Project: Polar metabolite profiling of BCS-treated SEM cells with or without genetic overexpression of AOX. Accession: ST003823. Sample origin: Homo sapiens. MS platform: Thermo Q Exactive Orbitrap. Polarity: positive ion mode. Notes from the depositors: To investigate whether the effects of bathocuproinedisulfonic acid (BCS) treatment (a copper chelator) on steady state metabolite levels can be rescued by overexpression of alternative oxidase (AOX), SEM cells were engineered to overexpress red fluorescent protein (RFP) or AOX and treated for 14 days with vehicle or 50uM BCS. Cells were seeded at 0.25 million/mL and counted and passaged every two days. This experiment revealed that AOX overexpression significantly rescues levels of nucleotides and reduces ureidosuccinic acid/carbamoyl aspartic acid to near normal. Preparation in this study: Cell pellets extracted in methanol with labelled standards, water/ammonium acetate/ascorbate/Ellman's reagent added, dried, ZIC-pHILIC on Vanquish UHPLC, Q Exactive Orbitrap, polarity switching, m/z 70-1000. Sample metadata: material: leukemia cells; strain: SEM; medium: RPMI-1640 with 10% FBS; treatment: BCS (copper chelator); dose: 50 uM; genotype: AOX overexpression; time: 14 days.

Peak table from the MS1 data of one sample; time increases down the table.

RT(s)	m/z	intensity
1089	593.328	1.6e5
1089	318.908	1.4e5
1089	185.114	1.3e5
1090	740.779	5.3e5
1090	939.744	4.9e5
1090	895.776	4.9e5
1090	554.810	4.8e5
1090	572.802	4.4e5
1090	937.771	4.1e5
1090	128.994	3.5e5
1090	919.732	3.1e5
1090	528.853	2.8e5
1090	719.297	2.7e5
1090	961.720	2.4e5
1090	510.849	2.3e5
1090	865.275	2.2e5
1090	102.974	2.0e5
1090	235.013	1.8e5
1090	688.296	1.7e5
1090	781.795	1.6e5
1090	613.333	1.6e5
1090	234.823	1.5e5
1090	298.921	1.4e5
1090	316.905	1.3e5
1090	212.032	1.2e5
1090	73.195	1.1e5
1092	677.304	2.4e5
1092	823.789	2.3e5
1092	615.305	2.0e5
1092	666.818	1.9e5
1092	678.806	1.8e5
1092	889.737	1.8e5
1092	186.944	1.5e5
1092	686.823	1.2e5
1092	75.100	6.2e4
1093	128.961	5.7e5
1093	170.950	2.9e5
1093	626.284	1.8e5
1093	171.099	1.4e5
1093	606.291	1.3e5
1095	414.003	1.7e5
1095	286.927	1.4e5
1095	812.296	9.8e4
1095	202.180	9.1e4
1095	89.059	8.8e4
1095	155.106	7.4e4
1096	113.107	3.2e5
1096	111.055	1.6e5
1096	371.098	1.3e5
1096	136.112	7.0e4
1098	129.102	1.2e5
1098	174.204	1.0e5
1098	202.921	8.7e4
1098	418.869	8.0e4
1098	378.903	6.9e4
1099	150.026	1.4e5
1099	399.248	1.2e5
1099	161.164	1.0e5
1099	192.138	9.4e4
1099	79.021	8.5e4
1099	374.855	5.1e4
1099	97.076	4.9e4
1101	112.112	1.0e5
1101	536.164	8.6e4
1101	213.159	8.4e4
1101	177.054	5.8e4
1102	352.898	7.4e4
1102	80.049	5.8e4
1102	222.112	4.8e4
1102	247.166	4.6e4
1102	139.075	4.4e4
1104	140.971	2.8e5
1104	484.893	1.5e5
1104	88.112	1.1e5
1104	199.180	1.1e5
1104	132.101	4.9e4
1104	169.122	4.9e4
1104	160.180	4.6e4
1104	139.111	4.5e4
1105	180.963	2.4e5
1105	330.875	1.3e5
1105	123.055	8.9e4
1105	714.760	7.6e4
1105	136.062	7.0e4
1105	296.130	7.0e4
1105	206.943	6.6e4
1105	434.332	6.5e4
1105	452.320	5.9e4
1105	172.116	5.2e4
1105	183.101	4.7e4
1105	136.949	4.1e4
1105	280.135	4.1e4
1105	684.194	3.5e4
1105	167.033	3.5e4
1107	217.106	4.7e5
1107	462.818	4.6e5
1107	568.780	2.8e5
1107	418.854	2.4e5
1107	440.836	2.0e5
1107	312.891	1.9e5
